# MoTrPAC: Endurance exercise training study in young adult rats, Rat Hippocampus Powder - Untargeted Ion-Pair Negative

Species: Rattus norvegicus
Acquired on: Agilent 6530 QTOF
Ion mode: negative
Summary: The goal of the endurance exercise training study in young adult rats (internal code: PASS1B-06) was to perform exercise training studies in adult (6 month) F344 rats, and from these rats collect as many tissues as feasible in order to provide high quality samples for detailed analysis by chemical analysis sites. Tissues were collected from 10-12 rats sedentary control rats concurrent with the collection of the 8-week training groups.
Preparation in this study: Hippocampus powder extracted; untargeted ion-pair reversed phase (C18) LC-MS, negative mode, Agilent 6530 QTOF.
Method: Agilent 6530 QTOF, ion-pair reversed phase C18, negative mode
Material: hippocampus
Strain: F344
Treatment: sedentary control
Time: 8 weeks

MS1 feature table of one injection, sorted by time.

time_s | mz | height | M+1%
888 | 493.336 | 2.1e3 | -
888 | 472.003 | 2.0e3 | -
888 | 613.277 | 2.0e3 | -
888 | 561.358 | 1.8e3 | -
888 | 538.337 | 1.4e3 | -
890 | 808.538 | 6.2e3 | -
890 | 557.384 | 5.2e3 | -
890 | 557.342 | 3.6e3 | -
890 | 470.228 | 3.0e3 | -
890 | 731.568 | 2.9e3 | -
890 | 396.117 | 2.5e3 | -
890 | 843.249 | 2.3e3 | -
890 | 822.551 | 2.1e3 | -
890 | 721.361 | 1.8e3 | -
890 | 468.994 | 1.7e3 | -
890 | 576.335 | 1.7e3 | -
890 | 558.250 | 1.4e3 | -
890 | 1039.954 | 1.4e3 | -
890 | 378.128 | 1.3e3 | -
890 | 674.309 | 1.3e3 | -
890 | 574.126 | 1.3e3 | -
890 | 307.171 | 1.2e3 | -
891 | 494.295 | 4.0e3 | 35
891 | 592.255 | 1.6e3 | -
892 | 868.455 | 5.5e3 | 70
892 | 750.016 | 5.5e3 | 31
892 | 826.407 | 3.9e3 | -
892 | 691.246 | 2.4e3 | -
892 | 928.016 | 2.4e3 | -
892 | 953.422 | 2.3e3 | 80
892 | 667.575 | 1.9e3 | -
892 | 412.132 | 1.9e3 | -
892 | 933.363 | 1.7e3 | -
892 | 818.436 | 1.6e3 | -
892 | 848.387 | 1.6e3 | 76
892 | 112.977 | 1.6e3 | -
892 | 386.997 | 1.5e3 | -
892 | 553.965 | 1.4e3 | -
892 | 1013.190 | 1.4e3 | -
892 | 481.087 | 1.3e3 | -
892 | 1018.332 | 1.2e3 | -
892 | 474.942 | 1.2e3 | -
893 | 809.540 | 4.1e3 | -
893 | 1004.931 | 3.7e3 | 41
893 | 730.566 | 3.6e3 | -
893 | 1089.910 | 2.9e3 | -
893 | 826.724 | 2.8e3 | -
893 | 656.784 | 2.4e3 | -
893 | 741.754 | 2.1e3 | -
893 | 1081.637 | 2.0e3 | -
893 | 389.971 | 1.9e3 | -
893 | 996.666 | 1.9e3 | -
893 | 1166.605 | 1.7e3 | -
893 | 911.695 | 1.7e3 | -
893 | 727.537 | 1.6e3 | -
893 | 401.869 | 1.5e3 | -
893 | 1038.395 | 1.4e3 | -
893 | 984.924 | 1.4e3 | -
893 | 1098.165 | 1.4e3 | -
893 | 981.948 | 1.2e3 | -
894 | 578.288 | 5.6e3 | 46
894 | 834.988 | 4.9e3 | 25
894 | 494.261 | 4.3e3 | 37
894 | 673.307 | 2.9e3 | -
894 | 994.278 | 2.8e3 | 48
894 | 581.279 | 2.6e3 | -
894 | 928.220 | 2.4e3 | -
894 | 497.278 | 2.1e3 | -
894 | 408.160 | 1.9e3 | -
894 | 367.189 | 1.9e3 | -
894 | 467.274 | 1.4e3 | -
894 | 486.839 | 1.3e3 | -
894 | 415.324 | 1.3e3 | -
894 | 316.897 | 1.3e3 | -
895 | 872.386 | 6.0e3 | 56
895 | 957.357 | 5.0e3 | 37
895 | 1034.066 | 4.3e3 | 31
895 | 435.178 | 2.9e3 | -
895 | 1042.328 | 2.6e3 | 62
895 | 1127.297 | 2.5e3 | 34
895 | 977.422 | 2.3e3 | 39
895 | 231.926 | 1.6e3 | -
895 | 507.318 | 1.3e3 | -
896 | 1071.465 | 5.0e3 | 50
896 | 949.095 | 4.9e3 | 32
896 | 688.233 | 4.8e3 | 43
896 | 892.450 | 4.5e3 | 69
896 | 1156.436 | 3.8e3 | 69
896 | 1176.500 | 3.2e3 | 60
896 | 552.234 | 3.1e3 | -
896 | 1119.036 | 3.1e3 | -
896 | 554.262 | 3.0e3 | -
896 | 303.211 | 2.9e3 | -
896 | 773.207 | 2.8e3 | -
896 | 312.149 | 2.5e3 | -
896 | 557.249 | 2.4e3 | -
896 | 770.229 | 1.9e3 | -
896 | 692.213 | 1.4e3 | -
896 | 594.257 | 1.4e3 | -
896 | 283.243 | 1.4e3 | -
897 | 597.259 | 4.5e3 | 44
897 | 708.296 | 3.7e3 | -
897 | 799.217 | 2.9e3 | -
897 | 711.271 | 2.7e3 | 72
897 | 969.159 | 2.2e3 | -
897 | 143.981 | 1.7e3 | -
897 | 1054.128 | 1.5e3 | -
897 | 390.282 | 1.3e3 | -
898 | 1152.501 | 5.3e3 | 56
898 | 1025.486 | 5.1e3 | 76
898 | 884.187 | 3.2e3 | 44
898 | 1047.467 | 2.7e3 | 63
898 | 671.188 | 2.1e3 | -
898 | 1002.490 | 1.8e3 | -
898 | 1132.440 | 1.7e3 | -
898 | 468.249 | 1.4e3 | -
900 | 552.327 | 1.5e3 | -
901 | 604.354 | 6.1e3 | -
901 | 570.288 | 5.7e3 | -
901 | 720.423 | 3.5e3 | -
901 | 494.332 | 2.5e3 | -
901 | 573.305 | 2.3e3 | -
901 | 143.991 | 1.6e3 | -
901 | 1053.341 | 1.4e3 | -
901 | 1052.621 | 1.3e3 | -
901 | 655.262 | 1.2e3 | -
902 | 882.534 | 2.7e3 | 61
902 | 130.944 | 2.5e3 | -
902 | 349.205 | 2.1e3 | -
902 | 476.279 | 1.9e3 | -
902 | 657.276 | 1.6e3 | -
902 | 666.299 | 1.6e3 | -
902 | 378.242 | 1.5e3 | -
902 | 396.145 | 1.4e3 | -
902 | 475.329 | 1.4e3 | -
902 | 474.978 | 1.3e3 | -
902 | 441.238 | 1.3e3 | -
902 | 882.613 | 1.2e3 | -
903 | 362.237 | 5.8e3 | -
903 | 983.994 | 4.9e3 | -
903 | 59.014 | 4.6e3 | -
903 | 496.312 | 4.3e3 | 43
903 | 679.245 | 3.9e3 | 47
903 | 591.291 | 3.5e3 | 55
903 | 594.133 | 3.2e3 | 28
903 | 764.225 | 3.0e3 | -
903 | 849.064 | 2.4e3 | -
903 | 849.201 | 2.3e3 | -
903 | 810.599 | 1.9e3 | 35
903 | 1019.156 | 1.9e3 | -
903 | 836.253 | 1.8e3 | -
903 | 618.299 | 1.3e3 | -
903 | 1104.131 | 1.3e3 | -
903 | 540.336 | 1.3e3 | -
903 | 673.291 | 1.2e3 | -
904 | 337.205 | 5.6e3 | -
904 | 679.110 | 3.7e3 | 26
904 | 571.854 | 3.2e3 | -
904 | 679.306 | 2.8e3 | 46
904 | 767.259 | 2.8e3 | -
904 | 764.088 | 2.7e3 | -
904 | 565.276 | 2.6e3 | -
904 | 421.203 | 2.5e3 | -
904 | 731.624 | 2.0e3 | 66
904 | 1103.998 | 2.0e3 | -
904 | 387.027 | 1.8e3 | -
904 | 580.118 | 1.3e3 | -
905 | 389.309 | 4.0e3 | 26
905 | 826.787 | 3.5e3 | -
905 | 996.742 | 3.4e3 | -
905 | 911.764 | 3.4e3 | -
905 | 1166.695 | 2.2e3 | -
905 | 653.230 | 2.1e3 | -
905 | 822.612 | 1.9e3 | -
905 | 852.237 | 1.8e3 | -
905 | 486.876 | 1.8e3 | -
905 | 937.213 | 1.6e3 | -
905 | 1019.022 | 1.4e3 | -
905 | 727.644 | 1.4e3 | -
905 | 568.307 | 1.3e3 | -
905 | 568.351 | 1.3e3 | -
906 | 647.322 | 3.1e3 | -
908 | 606.279 | 3.1e3 | -
908 | 835.474 | 2.1e3 | -
909 | 573.380 | 4.6e3 | -
909 | 718.357 | 1.3e3 | 65
911 | 679.249 | 4.9e3 | -
912 | 911.764 | 3.9e3 | -
912 | 425.259 | 3.1e3 | -
912 | 629.323 | 1.6e3 | -
912 | 369.222 | 1.6e3 | -
912 | 469.030 | 1.6e3 | -
912 | 554.007 | 1.4e3 | -
912 | 513.991 | 1.3e3 | -
913 | 496.314 | 3.5e3 | 32
913 | 741.810 | 3.4e3 | -
913 | 571.854 | 2.5e3 | -
913 | 971.189 | 1.9e3 | -
913 | 822.611 | 1.7e3 | -
913 | 568.328 | 1.7e3 | -
